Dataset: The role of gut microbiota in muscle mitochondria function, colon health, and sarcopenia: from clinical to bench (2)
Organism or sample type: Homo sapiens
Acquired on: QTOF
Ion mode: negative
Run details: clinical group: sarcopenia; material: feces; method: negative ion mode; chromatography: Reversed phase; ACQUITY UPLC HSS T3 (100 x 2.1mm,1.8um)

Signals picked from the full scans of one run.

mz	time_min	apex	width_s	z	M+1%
571.169	7.64	7.4e2	13	-	-
552.107	7.64	5.3e2	3	-	-
227.202	7.64	5.1e2	2	-	-
573.181	7.64	4.8e2	4	-	-
475.245	7.64	4.7e2	8	-	-
425.289	7.64	4.5e2	13	-	-
195.773	7.64	3.5e2	8	-	-
636.234	7.65	1.2e3	3	1	42
454.202	7.65	9.3e2	3	-	-
550.110	7.65	5.8e2	3	-	-
427.244	7.65	5.6e2	3	-	-
447.226	7.65	4.7e2	2	-	-
485.255	7.65	4.3e2	2	-	-
541.161	7.66	7.7e2	3	-	-
509.219	7.66	4.5e2	3	-	-
176.837	7.66	2.9e2	7	-	-
243.790	7.68	5.5e2	33	-	-
169.159	7.70	6.2e2	40	-	-
364.938	7.71	3.4e2	32	-	-
770.861	7.71	3.0e2	4	-	-
571.222	7.72	8.6e2	3	-	-
634.218	7.72	4.5e2	2	-	-
449.172	7.73	1.0e3	3	-	-
500.336	7.73	4.3e2	3	-	-
436.245	7.74	7.6e2	3	-	-
313.238	7.74	6.1e2	4	-	-
117.020	7.74	3.8e2	34	-	-
171.104	7.74	2.9e2	3	-	-
499.329	7.75	7.9e2	3	-	-
472.312	7.75	6.3e2	3	-	-
178.834	7.75	3.9e2	14	-	-
270.974	7.77	3.4e2	19	-	-
450.261	7.78	7.5e2	3	-	-
323.258	7.78	6.2e2	3	-	-
493.356	7.78	1.0e3	4	-	-
494.361	7.78	6.0e2	3	-	-
197.962	7.78	3.8e2	33	-	-
215.165	7.78	3.1e2	8	-	-
493.311	7.78	3.0e2	6	-	-
176.837	7.79	3.8e2	29	-	-
